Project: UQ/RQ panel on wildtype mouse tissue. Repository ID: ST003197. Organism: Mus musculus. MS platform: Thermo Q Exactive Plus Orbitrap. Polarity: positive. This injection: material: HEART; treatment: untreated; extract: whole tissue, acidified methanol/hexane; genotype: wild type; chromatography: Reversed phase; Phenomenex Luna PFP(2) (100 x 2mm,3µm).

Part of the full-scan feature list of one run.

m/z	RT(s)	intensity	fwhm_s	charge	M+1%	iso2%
660.492	280	1.7e4	37	-	-	-
954.743	280	1.4e4	5	-	-	-
957.705	280	1.3e4	6	-	-	-
645.490	280	1.2e4	9	-	-	-
796.541	280	2.9e4	9	-	-	-
699.400	280	2.7e4	9	1	33	-
905.638	280	2.5e4	9	-	-	-
862.620	280	2.4e4	9	-	-	-
748.545	280	2.2e4	10	-	-	-
743.419	280	2.2e4	5	-	-	-
749.531	280	2.0e4	9	-	-	-
889.649	280	2.0e4	14	-	-	-
881.640	280	1.8e4	7	-	-	-
805.571	280	1.6e4	6	-	-	-
973.746	280	1.4e4	6	-	-	-
968.660	280	1.3e4	6	-	-	-
773.576	281	2.2e4	6	-	-	-
948.737	281	2.1e4	4	-	-	-
765.382	281	2.1e4	4	-	-	-
790.560	281	2.0e4	6	-	-	-
915.698	281	2.0e4	6	-	-	-
946.732	281	1.7e4	4	-	-	-
694.489	281	1.7e4	7	-	-	-
838.400	281	1.4e4	4	-	-	-
681.240	282	2.8e4	4	-	-	-
756.346	282	2.5e4	4	-	-	-
780.561	282	2.4e4	4	1	56	-
708.717	282	2.4e4	4	-	-	-
842.662	282	2.3e4	4	-	-	-
821.555	282	2.2e4	4	-	-	-
980.788	282	2.1e4	6	-	-	-
820.554	282	2.1e4	2	-	-	-
757.347	282	2.0e4	2	-	-	-
798.513	282	1.4e4	4	-	-	-
849.592	282	2.8e4	4	-	-	-
702.621	282	2.7e4	4	-	-	-
827.630	282	2.5e4	4	-	-	-
845.629	282	2.5e4	6	-	-	-
757.466	282	2.1e4	36	-	-	-
870.701	282	2.0e4	4	-	-	-
730.554	282	1.6e4	4	-	-	-
814.321	282	1.3e4	2	-	-	-
650.440	282	1.3e4	5	-	-	-
656.386	282	1.3e4	13	-	-	-
616.466	283	2.5e4	263	-	-	-
855.334	283	2.3e4	4	1	73	91
662.444	283	2.2e4	5	-	-	-
746.542	283	1.1e4	6	-	-	-
635.456	283	1.9e4	11	-	-	-
810.547	283	1.9e4	25	-	-	-
946.755	283	1.8e4	7	-	-	-
787.603	283	1.5e4	15	-	-	-
735.529	284	2.0e4	9	-	-	-
882.682	284	1.5e4	4	-	-	-
957.735	284	1.5e4	11	-	-	-
939.742	285	2.6e4	9	-	-	-
659.615	285	2.1e4	4	-	-	-
671.460	285	1.9e4	10	-	-	-
626.593	285	1.6e4	4	-	-	-
704.516	285	1.5e4	9	-	-	-
673.461	285	1.5e4	4	-	-	-
650.610	285	1.4e4	6	-	-	-
760.206	285	1.4e4	4	-	-	-
633.590	285	2.8e4	4	-	-	-
923.776	285	2.7e4	31	-	-	-
784.678	285	2.6e4	2	-	-	-
941.728	285	2.5e4	19	-	-	-
841.683	285	2.3e4	18	-	-	-
756.643	285	1.9e4	4	-	-	-
915.721	285	1.9e4	4	-	-	-
625.608	285	1.9e4	9	-	-	-
722.660	285	1.8e4	7	-	-	-
953.752	285	1.6e4	3	-	-	-
930.709	285	1.3e4	9	-	-	-
728.607	285	1.3e4	8	-	-	-
901.712	285	1.2e4	9	-	-	-
692.645	286	2.2e4	4	-	-	-
785.681	286	2.1e4	3	-	-	-
808.728	286	1.4e4	7	-	-	-
746.563	286	1.2e4	11	-	-	-
816.661	286	1.2e4	2	-	-	-
850.743	287	2.4e4	7	-	-	-
899.726	287	2.1e4	7	-	-	-
689.526	287	2.1e4	6	-	-	-
857.674	287	2.0e4	5	-	-	-
886.717	287	2.0e4	4	-	-	-
688.521	287	1.9e4	4	-	-	-
730.570	287	1.9e4	5	-	-	-
924.768	287	1.8e4	18	-	-	-
677.472	287	1.8e4	12	-	-	-
727.603	287	1.5e4	3	-	-	-
720.659	287	1.3e4	9	-	-	-
694.648	287	1.3e4	3	-	-	-
955.741	287	1.2e4	8	1	96	-
693.657	287	1.2e4	18	-	-	-
679.473	287	2.6e4	14	-	-	-
981.277	287	2.5e4	6	-	-	-
868.707	287	2.0e4	4	-	-	-
811.633	287	2.0e4	3	-	-	-
661.504	287	1.6e4	5	-	-	-
929.717	287	1.5e4	9	-	-	-
887.705	288	1.8e4	10	-	-	-
774.688	288	1.6e4	5	-	-	-
972.747	288	1.4e4	7	-	-	-
675.499	288	1.3e4	9	-	-	-
659.511	288	1.3e4	6	-	-	-
954.761	288	1.3e4	18	-	-	-
612.358	288	1.1e4	14	-	-	-
962.794	288	1.1e4	4	-	-	-
806.728	288	2.6e4	5	-	-	-
898.754	288	2.5e4	9	-	-	-
925.750	288	2.3e4	6	-	-	-
914.750	288	2.0e4	5	-	-	-
760.568	288	2.0e4	15	-	-	-
700.559	288	1.7e4	8	-	-	-
668.615	288	1.7e4	6	-	-	-
609.593	288	1.6e4	12	-	-	-
882.665	288	1.5e4	7	-	-	-
703.542	288	1.5e4	7	-	-	-
706.507	288	1.4e4	12	-	-	-
850.588	288	1.2e4	10	-	-	-
637.637	288	1.2e4	6	-	-	-
870.719	289	2.7e4	15	-	-	-
666.638	289	2.1e4	9	1	47	-
744.590	289	1.6e4	6	-	-	-
816.672	289	1.3e4	10	-	-	-
694.660	289	1.3e4	4	-	-	-
965.716	289	1.3e4	4	-	-	-
741.633	289	1.2e4	4	-	-	-
651.552	290	2.5e4	6	1	35	-
619.530	290	2.4e4	5	-	-	-
627.495	290	2.2e4	2	-	-	-
636.646	290	2.2e4	4	-	-	-
738.537	290	2.2e4	4	-	-	-
868.721	290	1.9e4	5	-	-	-
673.627	290	1.7e4	4	-	-	-
697.508	290	1.5e4	4	-	-	-
771.653	290	1.4e4	6	-	-	-
854.701	290	1.3e4	2	-	-	-
695.448	290	1.2e4	4	-	-	-
942.737	290	1.1e4	4	-	-	-
672.632	290	2.8e4	4	-	-	-
884.696	290	2.6e4	4	-	-	-
842.682	290	2.1e4	12	-	-	-
731.512	290	1.8e4	4	-	-	-
851.594	290	1.7e4	12	-	-	-
843.704	290	1.6e4	8	-	-	-
730.664	291	2.1e4	4	-	-	-
795.619	291	2.0e4	6	-	-	-
859.687	291	1.3e4	10	-	-	-
733.543	291	1.3e4	9	-	-	-
811.615	291	1.9e4	6	-	-	-
908.685	291	1.9e4	5	-	-	-
770.607	291	1.6e4	6	-	-	-
632.650	292	2.3e4	3	-	-	-
804.715	292	1.9e4	2	-	-	-
636.635	292	1.8e4	11	-	-	-
843.692	292	1.6e4	8	-	-	-
666.644	292	1.4e4	10	-	-	-
855.658	292	1.2e4	5	-	-	-
960.760	292	1.1e4	4	-	-	-
865.626	293	2.9e4	4	-	-	-
762.685	293	2.0e4	10	1	54	-
871.736	293	1.9e4	14	-	-	-
840.684	293	1.5e4	9	-	-	-
864.759	293	1.3e4	12	-	-	-
645.507	293	1.2e4	6	-	-	-
964.816	293	1.9e4	7	-	-	-
915.729	293	1.6e4	5	-	-	-
841.694	294	1.7e4	7	-	-	-
820.736	294	1.6e4	15	1	58	-
949.666	294	1.5e4	10	-	-	-
648.627	294	1.2e4	4	-	-	-
665.571	295	1.7e4	4	-	-	-
985.768	295	1.4e4	8	-	-	-
879.594	295	2.4e4	13	-	-	-
632.632	295	1.9e4	4	-	-	-
818.473	295	1.4e4	7	-	-	-
787.585	295	1.3e4	4	-	-	-
717.558	295	1.2e4	13	-	-	-
714.449	295	1.2e4	13	-	-	-
764.708	296	1.4e4	6	-	-	-
866.265	296	1.2e4	2	-	-	-
959.741	296	1.2e4	7	-	-	-
882.644	296	2.3e4	4	-	-	-
718.661	296	2.1e4	6	1	70	-
930.746	296	1.7e4	4	-	-	-
926.742	296	1.6e4	4	-	-	-
889.661	296	1.4e4	6	-	-	-
785.673	296	1.2e4	4	-	-	-
922.757	297	2.7e4	7	-	-	-
631.547	297	2.7e4	9	-	-	-
927.725	297	2.3e4	22	-	-	-
868.711	297	2.1e4	11	-	-	-
792.552	297	1.9e4	11	-	-	-
814.661	297	1.9e4	6	-	-	-
775.444	297	1.6e4	28	-	-	-
783.626	297	1.4e4	4	-	-	-
970.762	297	1.4e4	4	-	-	-
975.741	297	1.3e4	6	-	-	-
